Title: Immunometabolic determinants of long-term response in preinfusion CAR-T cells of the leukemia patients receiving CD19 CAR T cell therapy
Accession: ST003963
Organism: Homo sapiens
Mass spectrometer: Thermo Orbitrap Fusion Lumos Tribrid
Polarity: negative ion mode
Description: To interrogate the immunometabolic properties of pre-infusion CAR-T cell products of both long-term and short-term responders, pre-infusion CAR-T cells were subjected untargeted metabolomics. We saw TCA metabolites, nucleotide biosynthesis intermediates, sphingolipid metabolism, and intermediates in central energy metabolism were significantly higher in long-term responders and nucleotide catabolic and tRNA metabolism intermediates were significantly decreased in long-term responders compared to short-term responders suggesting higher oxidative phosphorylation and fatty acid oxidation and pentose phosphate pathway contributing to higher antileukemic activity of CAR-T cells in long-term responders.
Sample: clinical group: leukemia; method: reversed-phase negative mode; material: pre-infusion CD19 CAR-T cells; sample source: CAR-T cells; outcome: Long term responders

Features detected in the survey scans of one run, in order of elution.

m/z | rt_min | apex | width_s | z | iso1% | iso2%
569.0577 | 1.48 | 7.4e4 | 3 | - | - | -
339.0240 | 1.48 | 6.6e4 | 4 | - | - | -
201.3520 | 1.48 | 6.4e4 | 5 | - | - | -
302.0051 | 1.48 | 6.4e4 | 3 | - | - | -
559.0284 | 1.48 | 5.4e4 | 3 | - | - | -
404.9668 | 1.48 | 4.8e4 | 4 | - | - | -
136.8919 | 1.49 | 1.6e5 | 6 | - | - | -
201.6866 | 1.49 | 1.2e5 | 3 | - | - | -
341.1478 | 1.49 | 7.2e4 | 3 | - | - | -
135.8949 | 1.49 | 6.2e4 | 5 | - | - | -
162.8937 | 1.49 | 6.0e4 | 189 | - | - | -
420.0989 | 1.49 | 5.0e4 | 4 | - | - | -
270.0524 | 1.50 | 3.5e5 | 5 | 1 | 7 | 14
189.0342 | 1.50 | 2.1e5 | 3 | - | - | -
207.0439 | 1.50 | 2.1e5 | 4 | - | - | -
269.0447 | 1.50 | 1.6e5 | 6 | - | - | -
394.1739 | 1.50 | 1.5e5 | 3 | 1 | 16 | -
260.0235 | 1.50 | 1.2e5 | 4 | - | - | -
613.1406 | 1.50 | 1.1e5 | 5 | 1 | 21 | -
351.1767 | 1.50 | 9.3e4 | 4 | - | - | -
155.0465 | 1.50 | 7.8e4 | 4 | - | - | -
427.2919 | 1.50 | 7.8e4 | 3 | - | - | -
473.2975 | 1.50 | 7.1e4 | 3 | - | - | -
224.0468 | 1.50 | 6.2e4 | 4 | - | - | -
338.1396 | 1.50 | 6.0e4 | 3 | - | - | -
400.1399 | 1.50 | 5.0e4 | 3 | - | - | -
416.1560 | 1.50 | 4.7e4 | 5 | - | - | -
123.9466 | 1.51 | 2.2e5 | 4 | - | - | -
141.9127 | 1.51 | 1.4e5 | 5 | - | - | -
124.1220 | 1.51 | 1.0e5 | 5 | - | - | -
225.0545 | 1.51 | 1.0e5 | 4 | - | - | -
215.0255 | 1.51 | 5.4e4 | 3 | - | - | -
103.9203 | 1.51 | 4.6e4 | 4 | - | - | -
144.9236 | 1.52 | 1.8e5 | 13 | - | - | -
100.9337 | 1.52 | 1.4e5 | 7 | - | - | -
286.9607 | 1.52 | 1.3e5 | 5 | - | - | -
248.9870 | 1.52 | 9.3e4 | 5 | - | - | -
259.0158 | 1.52 | 7.8e4 | 5 | - | - | -
122.8944 | 1.52 | 7.2e4 | 25 | - | - | -
250.9839 | 1.52 | 6.0e4 | 5 | - | - | -
288.9582 | 1.52 | 5.3e4 | 5 | - | - | -
252.0740 | 1.52 | 5.1e4 | 3 | - | - | -
143.9098 | 1.52 | 4.9e4 | 5 | - | - | -
115.9208 | 1.53 | 2.7e5 | 11 | 1 | 10 | -
482.1025 | 1.53 | 1.6e5 | 3 | 1 | 23 | -
284.9637 | 1.53 | 1.4e5 | 5 | - | - | -
121.0446 | 1.53 | 1.1e5 | 20 | - | - | -
137.0358 | 1.53 | 7.6e4 | 348 | - | - | -
135.9022 | 1.54 | 1.2e5 | 23 | - | - | -
127.8703 | 1.55 | 1.4e5 | 7 | - | - | -
257.8193 | 1.55 | 4.5e4 | 5 | - | - | -
217.8655 | 1.56 | 2.6e5 | 5 | - | - | -
209.8335 | 1.56 | 1.9e5 | 3 | - | - | -
227.8944 | 1.56 | 1.1e5 | 5 | - | - | -
161.8500 | 1.56 | 5.7e4 | 3 | - | - | -
163.8470 | 1.56 | 5.5e4 | 3 | - | - | -
201.8036 | 1.57 | 7.7e4 | 2 | - | - | -
193.8159 | 1.57 | 5.7e4 | 3 | - | - | -
351.8434 | 1.58 | 2.5e5 | 3 | - | - | -
277.8211 | 1.58 | 2.3e5 | 2 | - | - | -
283.8559 | 1.58 | 1.8e5 | 3 | - | - | -
353.8403 | 1.58 | 1.6e5 | 2 | - | - | -
285.8529 | 1.58 | 1.1e5 | 3 | - | - | -
180.9733 | 1.58 | 5.3e4 | 4 | - | - | -
248.9604 | 1.59 | 3.4e5 | 3 | - | - | -
309.9011 | 1.59 | 9.4e4 | 3 | - | - | -
231.8849 | 1.59 | 7.1e4 | 3 | - | - | -
303.9137 | 1.59 | 5.3e4 | 4 | - | - | -
226.9786 | 1.59 | 3.1e5 | 3 | - | - | -
540.0546 | 1.59 | 6.6e4 | 3 | - | - | -
431.0340 | 1.59 | 6.5e4 | 4 | - | - | -
466.0152 | 1.60 | 2.6e5 | 5 | 1 | 12 | -
434.9448 | 1.60 | 2.3e5 | 4 | - | - | -
460.0495 | 1.60 | 2.3e5 | 3 | - | - | -
482.0314 | 1.60 | 1.9e5 | 4 | - | - | -
212.9108 | 1.60 | 1.7e5 | 4 | - | - | -
435.9521 | 1.60 | 1.5e5 | 5 | - | - | -
470.9211 | 1.60 | 8.8e4 | 3 | 1 | 29 | 52
737.0835 | 1.60 | 6.5e4 | 3 | - | - | -
467.9637 | 1.60 | 5.8e4 | 4 | - | - | -
436.0257 | 1.60 | 5.6e4 | 5 | - | - | -
472.0030 | 1.60 | 4.9e4 | 5 | - | - | -
436.0518 | 1.61 | 3.4e5 | 4 | 1 | 8 | -
201.6865 | 1.61 | 3.1e5 | 5 | - | - | -
202.0580 | 1.61 | 3.0e5 | 6 | - | - | -
1062.1669 | 1.61 | 3.0e5 | 2 | 1 | 48 | -
202.1056 | 1.61 | 2.8e5 | 2 | - | - | -
178.2934 | 1.61 | 2.1e5 | 2 | - | - | -
485.9743 | 1.61 | 2.0e5 | 5 | 1 | 26 | -
202.0473 | 1.61 | 1.9e5 | 2 | - | - | -
808.3132 | 1.61 | 1.9e5 | 5 | - | - | -
201.3520 | 1.61 | 1.9e5 | 5 | - | - | -
356.0899 | 1.61 | 1.8e5 | 4 | - | - | -
443.9872 | 1.61 | 1.8e5 | 3 | - | - | -
458.0339 | 1.61 | 1.8e5 | 5 | - | - | -
512.9608 | 1.61 | 1.6e5 | 4 | 1 | 38 | -
783.0144 | 1.61 | 1.3e5 | 2 | - | - | -
782.0085 | 1.61 | 1.3e5 | 2 | - | - | -
793.0454 | 1.61 | 1.2e5 | 2 | - | - | -
815.0278 | 1.61 | 1.2e5 | 3 | - | - | -
1084.1484 | 1.61 | 1.1e5 | 2 | - | - | -
368.0382 | 1.61 | 1.1e5 | 4 | - | - | -
437.9514 | 1.61 | 1.1e5 | 5 | - | - | -
201.0717 | 1.61 | 1.1e5 | 6 | - | - | -
768.0139 | 1.61 | 1.0e5 | 3 | 1 | 69 | -
1094.1019 | 1.61 | 9.5e4 | 2 | - | - | -
545.9069 | 1.61 | 9.4e4 | 4 | - | - | -
436.9417 | 1.61 | 9.3e4 | 4 | - | - | -
813.0798 | 1.61 | 9.3e4 | 2 | - | - | -
670.0931 | 1.61 | 9.2e4 | 3 | - | - | -
502.9323 | 1.61 | 9.0e4 | 4 | 1 | 45 | -
773.0613 | 1.61 | 8.2e4 | 3 | - | - | -
428.9796 | 1.61 | 7.6e4 | 3 | - | - | -
1093.0959 | 1.61 | 7.6e4 | 2 | - | - | -
844.0093 | 1.61 | 7.2e4 | 2 | 1 | 55 | -
835.0610 | 1.61 | 7.1e4 | 3 | - | - | -
749.0401 | 1.61 | 6.9e4 | 3 | - | - | -
783.0889 | 1.61 | 6.8e4 | 2 | - | - | -
785.0141 | 1.61 | 6.7e4 | 3 | - | - | -
730.5676 | 1.61 | 6.4e4 | 2 | - | - | -
390.0467 | 1.61 | 6.3e4 | 4 | - | - | -
439.9487 | 1.61 | 5.6e4 | 4 | - | - | -
506.8982 | 1.61 | 5.5e4 | 4 | - | - | -
784.0081 | 1.61 | 5.5e4 | 3 | - | - | -
1115.0777 | 1.61 | 5.4e4 | 2 | - | - | -
803.9897 | 1.61 | 5.2e4 | 2 | 1 | 66 | -
508.8947 | 1.61 | 5.0e4 | 2 | - | - | -
516.9043 | 1.61 | 5.0e4 | 5 | - | - | -
449.9759 | 1.61 | 4.9e4 | 3 | - | - | -
442.9777 | 1.61 | 4.8e4 | 4 | - | - | -
136.9649 | 1.61 | 4.7e4 | 4 | - | - | -
121.0445 | 1.63 | 1.0e5 | 4 | - | - | -
496.9449 | 1.63 | 5.2e4 | 6 | - | - | -
731.0977 | 1.64 | 2.3e5 | 3 | 1 | 23 | -
126.9052 | 1.64 | 1.8e5 | 8 | - | - | -
116.9331 | 1.64 | 8.0e4 | 25 | - | - | -
506.9739 | 1.64 | 7.7e4 | 3 | - | - | -
378.0461 | 1.64 | 6.4e4 | 5 | - | - | -
201.9988 | 1.65 | 1.6e5 | 6 | - | - | -
458.0705 | 1.65 | 1.5e5 | 3 | - | - | -
122.0250 | 1.65 | 1.3e5 | 41 | - | - | -
111.0201 | 1.65 | 1.2e5 | 14 | - | - | -
135.0508 | 1.65 | 1.1e5 | 87 | - | - | -
121.0297 | 1.65 | 1.1e5 | 71 | - | - | -
725.1107 | 1.65 | 1.1e5 | 4 | - | - | -
588.0764 | 1.65 | 9.1e4 | 3 | - | - | -
460.9687 | 1.65 | 8.0e4 | 3 | - | - | -
420.0102 | 1.65 | 7.9e4 | 3 | - | - | -
202.1152 | 1.65 | 7.8e4 | 4 | - | - | -
510.9817 | 1.65 | 7.5e4 | 3 | - | - | -
207.0506 | 1.65 | 6.4e4 | 190 | - | - | -
482.0105 | 1.65 | 5.5e4 | 4 | - | - | -
488.9997 | 1.66 | 1.4e5 | 3 | 1 | 36 | -
239.9131 | 1.66 | 7.1e4 | 8 | - | - | -
504.9950 | 1.66 | 5.4e4 | 3 | - | - | -
231.9678 | 1.67 | 3.3e5 | 6 | - | - | -
201.0400 | 1.67 | 2.0e5 | 5 | - | - | -
118.9270 | 1.67 | 1.5e5 | 16 | - | - | -
146.9833 | 1.67 | 1.3e5 | 7 | - | - | -
178.9207 | 1.67 | 1.2e5 | 8 | - | - | -
144.9596 | 1.67 | 1.0e5 | 9 | - | - | -
208.9833 | 1.67 | 1.0e5 | 9 | - | - | -
202.0520 | 1.67 | 9.5e4 | 3 | - | - | -
232.9755 | 1.67 | 6.3e4 | 4 | - | - | -
259.8719 | 1.67 | 6.1e4 | 9 | - | - | -
171.9472 | 1.68 | 3.2e5 | 9 | - | - | -
157.0121 | 1.68 | 3.0e5 | 8 | 1 | 6 | -
233.9470 | 1.68 | 2.4e5 | 9 | - | - | -
188.9496 | 1.68 | 2.1e5 | 8 | - | - | -
114.9342 | 1.68 | 2.0e5 | 2 | - | - | -
243.9682 | 1.68 | 1.9e5 | 7 | - | - | -
223.9182 | 1.68 | 1.0e5 | 9 | - | - | -
228.9424 | 1.68 | 5.4e4 | 9 | - | - | -
173.9629 | 1.68 | 4.8e4 | 7 | - | - | -
180.9175 | 1.68 | 4.7e4 | 6 | - | - | -
255.8224 | 1.69 | 7.1e4 | 11 | - | - | -
215.8864 | 1.70 | 2.4e5 | 8 | - | - | -
160.8423 | 1.70 | 1.5e5 | 19 | - | - | -
202.4723 | 1.70 | 8.3e4 | 6 | - | - | -
125.8734 | 1.71 | 2.3e5 | 5 | - | - | -
174.0411 | 1.72 | 1.6e5 | 5 | - | - | -
122.8944 | 1.72 | 6.2e4 | 45 | - | - | -
808.3128 | 1.73 | 7.4e4 | 7 | - | - | -
202.0440 | 1.73 | 6.3e4 | 6 | - | - | -
446.9651 | 1.73 | 5.3e4 | 6 | - | - | -
127.8704 | 1.74 | 1.7e5 | 18 | - | - | -
159.8604 | 1.74 | 1.5e5 | 18 | - | - | -
369.0221 | 1.74 | 7.3e4 | 8 | - | - | -
257.8194 | 1.74 | 7.2e4 | 9 | - | - | -
157.8633 | 1.75 | 2.4e5 | 18 | - | - | -
122.0249 | 1.75 | 1.2e5 | 16 | 1 | 8 | -
199.8064 | 1.79 | 3.3e5 | 18 | - | - | -
162.8394 | 1.80 | 1.4e5 | 20 | - | - | -
146.9236 | 1.82 | 6.0e4 | 21 | - | - | -
241.8923 | 1.82 | 1.1e5 | 18 | - | - | -
161.8501 | 1.82 | 6.4e4 | 13 | - | - | -
202.0612 | 1.84 | 2.3e5 | 6 | - | - | -
114.9342 | 1.84 | 2.0e5 | 5 | - | - | -
384.0331 | 1.84 | 1.7e5 | 6 | 1 | 11 | -
461.9764 | 1.84 | 1.4e5 | 7 | 1 | 28 | 12
173.9264 | 1.84 | 1.4e5 | 20 | - | - | -
118.9270 | 1.84 | 1.4e5 | 3 | - | - | -
202.0553 | 1.84 | 1.3e5 | 18 | - | - | -
227.8945 | 1.84 | 1.2e5 | 13 | - | - | -
129.9365 | 1.84 | 9.7e4 | 11 | - | - | -
119.9077 | 1.84 | 6.1e4 | 16 | - | - | -
170.8712 | 1.84 | 5.1e4 | 19 | - | - | -
187.8738 | 1.84 | 5.0e4 | 13 | - | - | -
126.8812 | 1.84 | 4.6e4 | 17 | - | - | -
328.0589 | 1.85 | 1.4e5 | 9 | - | - | -
129.0195 | 1.85 | 9.6e4 | 11 | - | - | -
358.9885 | 1.85 | 8.1e4 | 9 | - | - | -
171.9108 | 1.85 | 7.8e4 | 45 | - | - | -
338.0669 | 1.85 | 6.8e4 | 9 | - | - | -
364.0559 | 1.85 | 6.7e4 | 6 | - | - | -
232.9027 | 1.85 | 5.8e4 | 22 | - | - | -
460.9684 | 1.85 | 4.7e4 | 6 | - | - | -
272.0892 | 1.86 | 5.3e4 | 8 | - | - | -
406.0024 | 1.86 | 4.8e4 | 8 | - | - | -
342.8252 | 1.86 | 4.5e4 | 13 | - | - | -
135.9022 | 1.87 | 1.2e5 | 19 | - | - | -
307.8563 | 1.87 | 9.7e4 | 13 | - | - | -
201.6864 | 1.87 | 8.2e4 | 4 | - | - | -
147.0302 | 1.87 | 5.4e4 | 10 | - | - | -
118.9270 | 1.88 | 1.3e5 | 6 | - | - | -
219.8458 | 1.88 | 4.6e4 | 17 | - | - | -
202.0611 | 1.92 | 1.8e5 | 5 | - | - | -
163.8472 | 1.92 | 6.0e4 | 13 | - | - | -
163.8977 | 1.92 | 6.0e4 | 17 | - | - | -
309.8569 | 1.92 | 4.8e4 | 10 | - | - | -
217.8656 | 1.93 | 3.0e5 | 13 | - | - | -
209.8336 | 1.93 | 1.9e5 | 12 | - | - | -
126.9052 | 1.93 | 1.9e5 | 5 | - | - | -
114.9344 | 1.93 | 1.9e5 | 16 | - | - | -
261.8512 | 1.93 | 1.6e5 | 13 | - | - | -
352.8541 | 1.93 | 1.5e5 | 12 | 1 | 11 | -
197.9035 | 1.93 | 1.2e5 | 15 | - | - | -
111.0202 | 1.93 | 1.1e5 | 24 | - | - | -
188.9133 | 1.93 | 9.9e4 | 21 | - | - | -
233.9311 | 1.93 | 7.6e4 | 16 | - | - | -
420.8416 | 1.93 | 6.8e4 | 12 | - | - | -
219.8628 | 1.93 | 5.0e4 | 12 | - | - | -
336.8592 | 1.93 | 4.8e4 | 13 | - | - | -
129.9366 | 1.94 | 1.0e5 | 8 | 1 | 12 | -
239.9031 | 1.94 | 4.7e4 | 13 | - | - | -
114.0275 | 1.97 | 2.1e5 | 2 | - | - | -
153.8689 | 1.97 | 5.5e4 | 15 | - | - | -
363.0358 | 1.97 | 4.9e4 | 11 | - | - | -
115.9209 | 1.98 | 2.6e5 | 21 | - | - | -
112.0153 | 1.98 | 1.7e5 | 2 | - | - | -
195.0331 | 1.98 | 1.1e5 | 5 | - | - | -
438.8853 | 1.98 | 7.3e4 | 14 | - | - | -
217.0272 | 1.99 | 1.3e5 | 10 | - | - | -
518.9029 | 1.99 | 1.2e5 | 9 | - | - | -
285.9307 | 1.99 | 1.1e5 | 10 | - | - | -
265.9674 | 1.99 | 9.8e4 | 10 | - | - | -
285.0149 | 1.99 | 8.1e4 | 11 | - | - | -
203.9656 | 2.00 | 3.2e5 | 10 | - | - | -
294.9701 | 2.00 | 3.2e5 | 9 | - | - | -
249.9725 | 2.00 | 2.4e5 | 10 | - | - | -
496.9212 | 2.00 | 2.3e5 | 8 | 1 | 38 | -
247.9569 | 2.00 | 2.0e5 | 8 | - | - | -
316.9526 | 2.00 | 1.9e5 | 11 | 1 | 13 | -
291.9673 | 2.00 | 1.6e5 | 10 | - | - | -
176.0286 | 2.00 | 1.1e5 | 8 | - | - | -
442.0145 | 2.00 | 1.1e5 | 8 | 1 | 18 | -
144.9906 | 2.00 | 9.1e4 | 8 | - | - | -
337.9525 | 2.00 | 7.4e4 | 10 | - | - | -
263.0329 | 2.00 | 6.9e4 | 10 | - | - | -
543.9349 | 2.00 | 6.8e4 | 8 | - | - | -
161.9929 | 2.00 | 6.5e4 | 10 | - | - | -
292.0135 | 2.00 | 6.4e4 | 7 | - | - | -
187.9730 | 2.00 | 6.4e4 | 8 | - | - | -
221.9774 | 2.00 | 6.1e4 | 10 | - | - | -
470.4656 | 2.00 | 6.1e4 | 4 | 2 | 50 | -
159.9772 | 2.00 | 6.0e4 | 10 | - | - | -
714.9554 | 2.00 | 5.7e4 | 7 | 1 | 59 | -
400.0197 | 2.00 | 5.4e4 | 7 | - | - | -
307.0229 | 2.00 | 5.4e4 | 11 | - | - | -
499.9294 | 2.00 | 4.9e4 | 8 | - | - | -
594.8979 | 2.00 | 4.9e4 | 8 | - | - | -
565.9167 | 2.00 | 4.8e4 | 8 | - | - | -
315.0045 | 2.00 | 4.8e4 | 11 | - | - | -
468.9998 | 2.00 | 4.7e4 | 8 | - | - | -
160.9850 | 2.00 | 4.6e4 | 10 | - | - | -
541.9865 | 2.00 | 4.6e4 | 7 | - | - | -
456.0102 | 2.01 | 2.5e5 | 4 | 1 | 20 | -
112.0154 | 2.01 | 2.5e5 | 8 | - | - | -
435.0620 | 2.01 | 1.7e5 | 8 | 1 | 12 | -
177.0349 | 2.01 | 1.7e5 | 8 | - | - | -
165.9877 | 2.01 | 1.7e5 | 10 | - | - | -
345.9341 | 2.01 | 1.1e5 | 11 | - | - | -
487.9735 | 2.01 | 1.1e5 | 8 | 1 | 31 | -
443.0033 | 2.01 | 9.8e4 | 8 | - | - | -
151.0555 | 2.01 | 9.6e4 | 8 | - | - | -
132.0386 | 2.01 | 9.3e4 | 8 | - | - | -
662.0445 | 2.01 | 8.4e4 | 7 | 1 | 30 | -
692.9740 | 2.01 | 8.2e4 | 4 | 1 | 46 | -
447.0178 | 2.01 | 7.9e4 | 8 | 1 | 20 | -
684.0261 | 2.01 | 7.7e4 | 7 | 1 | 30 | -
189.9808 | 2.01 | 6.2e4 | 8 | - | - | -
295.9670 | 2.01 | 5.8e4 | 10 | - | - | -
248.9647 | 2.01 | 5.2e4 | 10 | - | - | -
133.0449 | 2.01 | 4.8e4 | 7 | - | - | -
412.0737 | 2.01 | 4.7e4 | 7 | - | - | -
111.0091 | 2.02 | 1.5e5 | 2 | - | - | -
202.0613 | 2.03 | 3.2e5 | 6 | - | - | -
126.9054 | 2.03 | 1.9e5 | 11 | - | - | -
202.4760 | 2.03 | 1.1e5 | 5 | - | - | -
277.9680 | 2.03 | 8.8e4 | 9 | - | - | -
184.9553 | 2.03 | 5.9e4 | 8 | - | - | -
283.9337 | 2.04 | 3.3e5 | 10 | - | - | -
439.9845 | 2.04 | 3.3e5 | 7 | 1 | 18 | 5
202.0580 | 2.04 | 2.9e5 | 3 | - | - | -
289.9374 | 2.04 | 2.9e5 | 10 | - | - | -
202.0963 | 2.04 | 1.9e5 | 9 | - | - | -
123.9467 | 2.04 | 1.6e5 | 37 | - | - | -
409.0548 | 2.04 | 1.5e5 | 7 | 1 | 14 | -
202.0433 | 2.04 | 9.2e4 | 5 | - | - | -
202.1026 | 2.04 | 8.9e4 | 5 | - | - | -
461.9667 | 2.04 | 8.5e4 | 7 | 1 | 26 | -
292.9562 | 2.04 | 8.4e4 | 10 | - | - | -
133.9978 | 2.04 | 5.6e4 | 9 | - | - | -
178.2918 | 2.04 | 5.1e4 | 3 | - | - | -
248.4585 | 2.04 | 4.9e4 | 8 | - | - | -
201.6844 | 2.05 | 1.5e5 | 5 | - | - | -
361.9501 | 2.05 | 1.3e5 | 12 | 1 | 17 | 12
393.8879 | 2.05 | 1.2e5 | 12 | - | - | -
289.9681 | 2.05 | 8.4e4 | 11 | - | - | -
204.9740 | 2.05 | 5.8e4 | 11 | - | - | -
519.9086 | 2.05 | 4.9e4 | 9 | - | - | -
239.9437 | 2.05 | 4.8e4 | 10 | - | - | -
253.0041 | 2.05 | 4.7e4 | 11 | - | - | -
100.9338 | 2.05 | 1.1e5 | 26 | - | - | -
319.9106 | 2.05 | 7.5e4 | 9 | - | - | -
296.9706 | 2.05 | 5.8e4 | 10 | - | - | -
115.9209 | 2.06 | 2.5e5 | 38 | - | - | -
136.8921 | 2.06 | 9.6e4 | 13 | - | - | -
201.3522 | 2.06 | 5.4e4 | 4 | - | - | -
202.4723 | 2.07 | 1.2e5 | 4 | 3 | 44 | -
201.6814 | 2.07 | 1.0e5 | 4 | - | - | -
103.9205 | 2.09 | 4.7e4 | 12 | - | - | -
112.9994 | 2.13 | 2.8e5 | 45 | - | - | -
350.9052 | 2.13 | 4.7e4 | 14 | - | - | -
202.0518 | 2.14 | 7.3e4 | 3 | - | - | -
255.8226 | 2.14 | 5.3e4 | 6 | - | - | -
257.8195 | 2.15 | 5.3e4 | 6 | - | - | -
199.8063 | 2.18 | 2.6e5 | 25 | - | - | -
162.8394 | 2.18 | 9.8e4 | 32 | - | - | -
160.8423 | 2.18 | 9.2e4 | 32 | - | - | -
163.8977 | 2.18 | 5.9e4 | 33 | - | - | -
119.9077 | 2.18 | 5.6e4 | 33 | - | - | -
114.9342 | 2.19 | 1.6e5 | 5 | - | - | -
118.9271 | 2.20 | 1.1e5 | 11 | - | - | -
202.0550 | 2.20 | 8.2e4 | 14 | - | - | -
122.0249 | 2.21 | 1.2e5 | 40 | 1 | 10 | -
113.0246 | 2.21 | 4.7e4 | 23 | - | - | -
129.9365 | 2.22 | 9.7e4 | 9 | - | - | -
115.0038 | 2.22 | 5.3e4 | 8 | - | - | -
180.8999 | 2.23 | 8.9e4 | 32 | - | - | -
127.0151 | 2.23 | 1.4e5 | 25 | - | - | -
192.9293 | 2.25 | 7.4e4 | 35 | - | - | -
217.8656 | 2.26 | 2.4e5 | 30 | - | - | -
197.9034 | 2.26 | 9.1e4 | 32 | - | - | -
209.8335 | 2.27 | 1.4e5 | 30 | - | - | -
163.8471 | 2.28 | 5.5e4 | 30 | - | - | -
114.9342 | 2.30 | 1.6e5 | 10 | - | - | -
157.8633 | 2.30 | 1.3e5 | 30 | - | - | -
135.9022 | 2.30 | 9.9e4 | 32 | - | - | -
159.8603 | 2.30 | 7.2e4 | 31 | - | - | -
136.9100 | 2.30 | 5.5e4 | 32 | - | - | -
225.8974 | 2.32 | 3.2e5 | 32 | - | - | -
352.8539 | 2.32 | 1.6e5 | 30 | - | - | -
261.8511 | 2.32 | 1.3e5 | 32 | - | - | -
111.0201 | 2.32 | 1.1e5 | 9 | - | - | -
227.8945 | 2.32 | 1.1e5 | 31 | - | - | -
127.8704 | 2.32 | 1.1e5 | 30 | - | - | -
129.9365 | 2.32 | 1.0e5 | 7 | - | - | -
241.8922 | 2.32 | 8.9e4 | 32 | - | - | -
233.9309 | 2.32 | 7.7e4 | 32 | - | - | -
125.8734 | 2.33 | 1.7e5 | 30 | - | - | -
540.0540 | 2.33 | 5.7e4 | 8 | 1 | 25 | -
126.9052 | 2.36 | 1.9e5 | 9 | - | - | -
196.0234 | 2.38 | 7.9e4 | 7 | - | - | -
100.9337 | 2.40 | 8.6e4 | 22 | - | - | -
202.0604 | 2.41 | 1.3e5 | 5 | - | - | -
227.9603 | 2.41 | 7.1e4 | 7 | - | - | -
272.9579 | 2.42 | 6.4e4 | 7 | - | - | -
129.9365 | 2.44 | 9.6e4 | 8 | - | - | -
239.9031 | 2.48 | 6.8e4 | 30 | - | - | -
202.0611 | 2.51 | 1.6e5 | 13 | - | - | -
420.8413 | 2.51 | 7.5e4 | 30 | - | - | -
336.8590 | 2.51 | 5.8e4 | 30 | - | - | -
114.9342 | 2.52 | 1.3e5 | 61 | - | - | -
236.9292 | 2.58 | 5.3e4 | 33 | - | - | -
202.0898 | 2.60 | 2.1e5 | 13 | - | - | -
307.8562 | 2.60 | 1.3e5 | 30 | - | - | -
258.9159 | 2.60 | 5.1e4 | 32 | - | - | -
126.9051 | 2.61 | 1.7e5 | 13 | - | - | -
102.9489 | 2.61 | 7.3e4 | 33 | - | - | -
